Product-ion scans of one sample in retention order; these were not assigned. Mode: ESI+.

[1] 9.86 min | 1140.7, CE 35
MZ = [1081.7,1082.6,1121.7,1122.7,1083.9,1084.8,1053.7,1010.8,1124.3,1011.8,914.5,785.0,1096.0,659.1,1012.9,881.6,1111.6];
ab = [100.0,46.9,37.6,17.7,15.6,10.6,8.4,7.8,5.6,4.1,3.6,3.3,3.0,2.3,2.3,2.1,2.0];

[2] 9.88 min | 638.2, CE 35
MZ = [322.9,299.0,488.9,454.8,280.9,255.1,430.6,620.8,471.0,602.6,470.4,453.8,488.1,603.2,412.5,272.9,265.0,419.0,287.1,585.0,607.3,566.8,435.8,436.6,471.9,268.8,453.1,245.1,339.0,376.8,304.5,211.1];
ab = [100.0,76.7,41.2,31.8,26.1,21.6,20.2,20.0,11.6,10.9,10.4,9.3,8.8,8.3,6.5,5.9,5.9,3.9,3.6,3.6,3.3,2.9,2.8,2.5,2.4,2.3,2.3,2.3,2.2,2.1,2.1,2.0];

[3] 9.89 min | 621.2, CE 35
MZ = [298.9,429.0,454.5,470.9,322.8,428.4,453.1,409.0,603.2,570.7,468.4,384.2,558.2,430.9,436.8,414.9,305.2,211.3,255.2,418.9,185.2,361.2,357.1,404.8,497.4,488.9,265.3,245.1,393.3,503.6,319.1,550.6,281.0,411.8,601.3,261.0];
ab = [100.0,88.9,77.8,50.0,37.0,34.7,33.3,27.6,26.5,22.3,21.2,18.0,17.5,15.0,14.2,13.6,12.8,12.2,11.7,11.3,9.9,9.8,9.4,8.8,8.2,7.7,6.4,5.9,5.6,5.5,5.5,5.2,5.1,4.5,4.3,4.2];

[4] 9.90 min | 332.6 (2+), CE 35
MZ = [123.0,542.0,524.0,136.1,543.0,525.1,232.2,124.1,544.1,313.3];
ab = [100.0,87.0,56.1,15.1,14.2,10.7,7.8,6.4,4.2,2.9];

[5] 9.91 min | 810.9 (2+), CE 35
MZ = [736.7,679.8,680.6,1164.6,737.6,722.6,788.2,1165.5,665.9,1065.5,789.0,666.6,1221.6,1222.6,793.6,727.9,1066.7,994.5,681.5,308.2,1166.5,723.4,794.7,792.7,780.5,1223.7];
ab = [100.0,40.1,36.4,18.4,17.7,17.0,15.6,13.6,10.9,10.4,9.8,9.6,9.3,8.0,7.3,7.0,5.0,4.8,4.7,4.3,3.5,3.4,3.1,2.9,2.0,2.0];

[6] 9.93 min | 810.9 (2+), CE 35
MZ = [736.7,679.8,680.5,737.5,666.2,1164.6,722.7,788.2,793.3,1221.5,1065.5,1165.7,1066.5,728.0,1222.6,789.0,1166.6,681.6,994.8,667.0,671.9,779.5,308.3];
ab = [100.0,36.5,29.9,22.2,19.8,19.4,17.9,13.9,9.6,8.8,8.8,7.2,6.0,5.4,5.3,5.0,4.5,4.0,3.9,2.8,2.5,2.4,2.3];

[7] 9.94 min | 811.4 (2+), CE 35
MZ = [736.6,679.8,680.6,737.6,1164.6,666.1,788.1,722.5,1165.6,793.5,1065.5,723.3,1221.6,727.7,994.5,1222.7,1066.6,681.6,1166.6,308.3,789.1,728.6,439.3,995.6,667.1,1223.6,794.3,555.4];
ab = [100.0,36.5,36.1,23.0,21.7,16.0,12.8,12.3,11.9,11.2,9.5,7.9,7.8,7.8,5.2,4.9,4.5,4.3,4.3,4.2,3.9,3.4,3.4,2.9,2.8,2.7,2.6,2.2];

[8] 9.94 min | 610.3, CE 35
MZ = [448.2,397.3,398.3,449.3,577.3,195.1,365.3,436.2,368.1,578.4,236.2,396.4,366.3,437.3,592.3,380.1,348.2,174.2,399.3,450.3,395.4,196.1,224.2,593.3,369.3,591.5,579.3];
ab = [100.0,94.8,22.1,20.9,17.2,15.3,11.9,10.4,9.6,7.5,7.3,5.4,4.6,3.6,3.6,3.5,3.1,3.0,3.0,3.0,2.8,2.4,2.2,2.2,2.1,2.1,2.0];

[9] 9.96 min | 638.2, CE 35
MZ = [299.2,322.9,607.4,255.0,281.1,620.6,471.0,436.5,488.4,601.8,286.9,224.4,401.2,427.4,217.2,489.1,219.3,621.3,502.7,602.8,363.2,324.1,245.0,452.9,249.2,416.4,574.2,309.4,490.1,585.2,435.3,412.4,608.5,619.3,431.0,583.9];
ab = [100.0,63.2,54.6,35.4,28.2,27.3,26.3,22.1,18.5,15.7,15.6,15.3,14.0,12.0,11.3,10.7,10.5,9.5,9.5,9.1,9.1,8.8,8.8,8.4,8.1,7.8,7.2,6.7,6.5,5.3,5.1,4.8,4.3,4.1,3.8,3.8];

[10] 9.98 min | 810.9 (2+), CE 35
MZ = [736.6,679.9,680.6,666.1,1164.6,737.6,788.1,1165.6,723.1,722.3,1221.6,794.1,1065.5,1222.6,994.4,728.3,793.3,789.2,1066.6,1166.7,727.3,667.0,671.8,681.9,308.3,439.3,764.8];
ab = [100.0,33.3,32.7,19.8,17.2,16.1,15.3,9.2,9.0,8.7,7.4,7.0,6.8,6.6,6.1,5.5,5.0,4.4,3.8,3.7,3.2,3.0,2.7,2.6,2.6,2.3,2.1];

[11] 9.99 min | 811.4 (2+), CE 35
MZ = [736.6,680.1,788.2,1164.7,737.6,722.7,681.1,666.5,1065.5,665.8,1165.6,1221.5,1222.6,727.6,1166.6,1066.5,793.5,723.7,308.1,994.6,728.5,792.8,794.3,671.3,789.0,995.5,396.3,735.8];
ab = [100.0,61.6,22.5,22.4,22.3,16.0,15.4,13.8,10.4,10.1,9.7,8.4,7.5,6.8,5.9,5.6,5.2,4.9,4.7,4.2,4.0,3.4,3.1,3.0,3.0,2.5,2.1,2.1];

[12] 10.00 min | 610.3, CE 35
MZ = [448.2,397.3,398.3,577.3,449.3,195.1,436.2,368.3,396.6,365.3,578.3,236.3,366.3,450.4,434.3,399.4,381.2,174.3,369.3,437.3,196.2,593.5,592.3,224.3,337.2];
ab = [100.0,95.1,27.4,24.6,23.6,16.3,12.0,10.7,10.2,10.0,9.7,5.2,4.8,3.7,3.6,3.5,3.0,2.9,2.5,2.5,2.4,2.4,2.3,2.1,2.0];

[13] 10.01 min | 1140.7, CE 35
MZ = [1081.6,1082.7,1121.7,1122.7,1083.8,1123.7,1053.6,1084.7,1111.5,1010.8,914.5,1124.7,784.5];
ab = [100.0,62.0,34.8,22.3,19.1,6.9,6.0,5.9,5.3,4.2,3.6,3.1,2.3];

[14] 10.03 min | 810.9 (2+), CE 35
MZ = [736.6,680.6,679.8,1164.6,737.6,788.2,666.1,1165.6,723.2,1221.6,793.1,1065.5,1066.5,1166.5,727.7,789.0,1222.7,722.4,667.0,793.9,681.5,728.8,995.6,439.2,308.2,456.4,994.6,1358.6,421.3,724.3,779.9,713.9,1223.6,1136.7];
ab = [100.0,47.9,34.9,25.4,24.8,23.0,21.8,11.8,11.2,9.8,8.2,7.9,6.9,6.1,5.5,5.3,5.0,5.0,4.3,4.2,3.8,3.5,3.3,3.3,3.0,2.8,2.7,2.6,2.6,2.5,2.4,2.1,2.1,2.1];

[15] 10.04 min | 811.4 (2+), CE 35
MZ = [736.6,680.1,1164.5,737.6,666.1,788.2,722.5,681.1,1165.6,1065.5,793.6,1221.6,1066.5,1222.6,789.1,728.1,723.5,1166.6,538.3,727.4,308.3,667.0,994.6,1223.6,995.6];
ab = [100.0,54.5,20.7,20.5,15.5,13.4,12.3,11.6,10.1,8.3,7.0,6.2,5.7,4.9,4.8,4.7,3.6,3.1,3.0,2.9,2.8,2.8,2.6,2.4,2.3];

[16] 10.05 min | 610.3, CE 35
MZ = [397.2,448.3,577.3,398.2,449.3,195.2,436.2,365.2,368.3,578.3,236.1,592.5,366.3,434.4,450.3,395.5,437.3,399.4,224.2,380.2,369.3,593.3];
ab = [100.0,79.5,22.7,20.5,18.9,14.3,13.4,13.3,8.3,7.6,6.5,4.5,4.2,3.5,3.0,2.8,2.8,2.7,2.6,2.1,2.1,2.1];

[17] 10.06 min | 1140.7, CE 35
MZ = [1081.6,1082.6,1121.7,1083.6,1122.7,1123.6,1084.8,1011.5,1010.6,1053.5,1111.7,1124.9,897.5,914.5,1055.3];
ab = [100.0,59.0,43.6,30.3,25.4,9.7,8.5,3.7,3.6,3.3,2.9,2.7,2.6,2.1,2.1];

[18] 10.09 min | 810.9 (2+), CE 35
MZ = [680.1,737.1,736.4,666.1,722.6,1164.6,788.1,1165.6,727.7,681.1,793.7,1065.5,1222.7,1221.6,1066.6,789.1,994.4,667.1,738.0,792.8,723.6,1166.7,456.3,679.5,308.3,780.4,1067.6,439.2,995.4,538.4,1223.7,728.5,555.4,714.0,795.3,682.1];
ab = [100.0,92.9,89.9,30.2,27.5,26.0,22.4,15.8,12.9,12.3,12.0,10.6,10.6,10.5,7.9,7.7,7.7,7.2,6.4,6.1,5.9,5.5,5.1,5.0,4.1,4.1,3.7,3.4,3.3,3.3,3.0,3.0,2.6,2.6,2.4,2.3];

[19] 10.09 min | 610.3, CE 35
MZ = [397.2,448.3,398.3,449.2,577.4,195.1,436.1,365.2,368.3,578.4,236.2,366.2,592.4,224.2,399.4,450.3,591.4,395.3,192.2,174.3,434.3,437.2,380.3];
ab = [100.0,89.9,22.6,20.5,20.0,13.3,13.0,11.8,8.8,8.7,7.7,4.5,4.3,4.0,3.6,3.5,3.5,3.2,2.7,2.5,2.5,2.1,2.1];

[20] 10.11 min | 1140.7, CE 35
MZ = [1081.6,1082.6,1121.7,1122.7,1083.7,1123.8,1084.7,1010.6,879.6,1053.4,1011.6];
ab = [100.0,62.4,38.7,20.5,16.7,7.7,5.3,3.3,2.9,2.3,2.1];

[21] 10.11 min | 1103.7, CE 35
MZ = [665.3,666.4,1043.5,1083.5,1044.5,647.4,892.5,485.3,486.3,607.4,648.4,1084.7,1045.7,339.2,745.3,504.2,667.5,893.5,514.3,746.4,859.6,891.5,988.6,834.3,536.5,487.4,1085.5,632.4,638.4,860.6,835.3,340.2,372.4,816.4,422.1,970.5];
ab = [100.0,38.8,32.3,22.7,20.3,19.6,13.5,13.0,12.4,10.8,10.5,9.2,8.9,8.4,7.6,7.1,6.8,5.4,5.2,4.9,4.8,4.5,4.3,3.9,3.5,3.3,3.3,3.2,3.1,3.0,2.8,2.6,2.4,2.4,2.3,2.1];

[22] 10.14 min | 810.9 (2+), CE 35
MZ = [736.4,737.1,680.6,679.9,722.7,1164.5,666.2,788.1,1165.5,1065.5,1221.6,1222.8,793.7,723.7,994.7,666.9,728.7,1066.5,727.6,714.1,793.0,794.9,1166.6,555.2,738.1,788.8,609.5,681.5,308.3,1359.7,538.4,1136.9,421.3,1358.9,789.4,791.6];
ab = [100.0,85.5,58.5,55.0,34.4,34.2,29.7,23.0,17.7,16.4,14.3,8.5,8.4,8.4,8.2,7.4,7.4,7.1,6.9,6.2,5.5,5.1,4.9,4.8,4.7,4.7,4.4,4.3,4.0,3.8,3.5,3.4,3.3,2.6,2.3,2.3];

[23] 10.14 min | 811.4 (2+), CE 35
MZ = [736.4,737.1,680.1,788.2,722.7,1164.5,681.0,1165.6,793.2,666.6,1221.6,1065.7,738.3,727.7,665.9,1166.7,1222.6,788.9,1066.6,994.5,780.5,794.1,308.3,723.5,538.5,626.5,728.7,995.6,1067.7,672.1,1068.8,555.4,456.4,1358.5,1111.8,657.3];
ab = [100.0,92.0,65.9,28.6,26.2,26.1,18.8,15.6,15.0,12.2,11.5,11.4,10.8,10.8,9.5,8.6,7.8,7.4,6.5,6.3,4.5,4.3,3.9,3.6,3.4,3.2,3.2,3.0,2.9,2.7,2.4,2.3,2.1,2.1,2.1,2.0];

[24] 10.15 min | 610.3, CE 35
MZ = [397.3,448.3,398.3,577.3,449.3,195.1,436.3,368.3,365.2,578.4,396.6,236.2,450.4,366.3,174.2,592.4,591.5,369.4,437.3,434.4,399.3,336.2,395.3,404.4,224.3,593.4,381.3,413.5];
ab = [100.0,89.7,32.2,29.0,23.6,18.4,14.4,14.1,12.3,10.4,8.4,7.9,7.6,6.1,5.5,5.2,4.8,4.0,3.4,3.2,3.2,3.0,2.7,2.7,2.7,2.6,2.6,2.0];

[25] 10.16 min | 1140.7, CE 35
MZ = [1081.6,1082.7,1121.6,1122.6,1083.7,1084.6,1123.7,1010.6,1053.5,879.4,1111.5];
ab = [100.0,56.2,39.2,23.8,19.2,7.3,7.0,4.6,3.7,3.6,2.2];

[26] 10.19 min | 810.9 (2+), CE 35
MZ = [736.4,737.1,680.1,1164.6,681.1,1165.5,666.5,788.6,665.9,723.1,1065.6,722.4,1221.6,793.1,787.9,1222.6,994.5,793.9,727.7,308.2,1066.6,1223.7,1166.5,667.5,728.7,671.6,794.9,439.3,995.5,789.6,780.4,1359.8,779.3,1136.6,682.2,713.8];
ab = [100.0,98.2,92.2,34.3,21.0,20.1,18.4,17.8,16.9,16.6,16.6,16.5,12.1,11.8,11.0,9.7,8.9,8.2,8.1,7.2,7.2,6.7,6.4,4.7,4.0,3.8,3.6,3.5,3.3,3.0,2.9,2.8,2.8,2.7,2.6,2.2];

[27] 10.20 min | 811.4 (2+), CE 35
MZ = [680.1,737.1,736.3,1164.6,722.6,666.2,1165.6,793.3,787.9,681.0,1065.6,1221.5,738.1,788.6,794.0,723.7,1222.7,727.7,994.6,728.9,681.7,1066.6,308.3,1166.6,667.0,1223.7,779.8,679.3,497.8,1136.8,671.4,538.4,789.6,795.6,672.1,1067.7];
ab = [100.0,97.5,92.6,29.7,25.5,24.9,21.3,16.1,15.8,14.4,12.1,11.8,11.1,10.9,9.4,8.0,7.5,7.4,7.4,5.9,5.3,5.1,4.7,4.5,4.5,4.1,3.8,3.4,2.9,2.8,2.4,2.4,2.3,2.3,2.2,2.2];

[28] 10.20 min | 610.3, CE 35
MZ = [397.2,448.3,398.2,577.4,449.3,195.1,365.2,436.3,236.2,368.3,578.4,366.3,399.3,450.4,174.2,437.3,592.3,434.3,380.3,369.3,395.5,435.6,593.2];
ab = [100.0,91.6,26.0,24.2,20.2,16.5,12.9,10.4,10.3,9.5,7.9,4.7,4.1,4.0,3.1,3.0,3.0,2.8,2.6,2.6,2.5,2.5,2.1];

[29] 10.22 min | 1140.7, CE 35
MZ = [1081.6,1082.7,1121.8,1083.6,1122.7,1123.6,1010.3,1084.7,1111.8,1053.9,1112.9,1011.5,914.8];
ab = [100.0,51.3,36.0,26.3,17.8,9.8,4.7,4.7,3.8,3.5,2.6,2.5,2.2];

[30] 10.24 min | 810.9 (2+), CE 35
MZ = [736.4,737.0,679.9,680.6,1164.5,737.6,788.2,722.6,666.1,1165.5,1065.6,793.7,1221.6,727.7,994.5,1222.7,1166.7,723.4,1066.7,308.3,681.5,792.7,1136.7,439.2,671.4,667.2,789.0,456.4,789.6,421.3,728.5,538.5,764.3,1223.6,555.4,995.5];
ab = [100.0,85.7,62.0,61.0,30.9,28.8,27.5,27.0,25.3,15.7,14.6,12.9,12.4,9.1,9.0,8.5,8.2,7.2,6.8,6.6,5.6,4.9,4.7,4.6,4.4,4.2,3.7,3.7,3.5,3.3,3.2,3.2,3.2,2.9,2.8,2.7];

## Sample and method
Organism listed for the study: Solanum melongena
Acquired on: LTQ-FT (Thermo Fisher Scientific)
Sample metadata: cultivar: Senryounigou; tissue: peel of fruit; organism: Solanum melongena
Data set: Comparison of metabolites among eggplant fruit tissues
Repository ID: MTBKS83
